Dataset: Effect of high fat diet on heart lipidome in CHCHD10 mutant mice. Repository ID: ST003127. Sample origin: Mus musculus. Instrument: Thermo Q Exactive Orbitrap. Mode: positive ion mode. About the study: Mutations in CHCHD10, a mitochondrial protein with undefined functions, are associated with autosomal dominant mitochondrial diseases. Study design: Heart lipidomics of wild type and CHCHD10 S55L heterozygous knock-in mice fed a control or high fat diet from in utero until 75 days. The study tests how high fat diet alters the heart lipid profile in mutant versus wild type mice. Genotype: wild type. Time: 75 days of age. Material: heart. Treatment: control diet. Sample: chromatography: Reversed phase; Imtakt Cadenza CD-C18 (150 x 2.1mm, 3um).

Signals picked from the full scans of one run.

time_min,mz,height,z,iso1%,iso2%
24.83,792.552,3.9e6,1,45,23
24.83,834.600,3.7e6,-,-,-
24.83,631.565,3.6e6,1,44,20
24.83,760.582,3.5e6,1,45,-
24.83,786.600,2.8e6,-,-,-
24.83,1040.957,2.8e6,1,62,-
24.83,836.615,2.5e6,-,-,-
24.83,788.615,2.1e6,1,57,-
24.83,768.553,2.1e6,-,-,-
24.83,795.626,1.6e6,-,-,-
24.83,371.358,1.0e6,-,-,-
24.83,972.801,8.4e5,-,-,-
24.83,843.778,7.7e5,-,-,-
24.83,1059.912,7.5e5,-,-,-
24.83,978.793,7.1e5,-,-,-
24.83,977.789,6.3e5,-,-,-
24.83,869.793,4.9e5,-,-,-
24.83,839.748,2.8e5,-,-,-
24.85,925.759,2.7e6,1,63,-
24.85,1026.937,1.8e6,1,74,-
24.85,561.523,1.1e6,-,-,-
24.87,994.874,2.9e6,1,55,-
24.87,951.776,1.9e6,-,-,-
24.87,989.871,1.1e6,-,-,-
24.87,537.523,8.6e5,-,-,-
24.87,673.590,7.8e5,-,-,-
24.87,657.581,3.6e5,-,-,-
24.89,948.891,4.7e6,1,60,24
24.89,905.757,1.6e6,-,-,-
24.89,391.284,8.9e5,-,-,-
24.91,579.534,2.6e6,1,42,-
24.91,921.865,2.0e6,1,80,-
24.91,904.755,9.5e5,-,-,-
24.91,912.795,5.3e5,-,-,-
24.91,1074.891,5.2e5,-,-,-
24.93,962.854,2.1e6,1,94,-
24.93,899.743,1.3e6,1,59,-
24.93,994.762,7.1e5,1,68,-
24.93,967.802,2.5e5,-,-,-
24.95,936.891,1.4e6,1,76,-
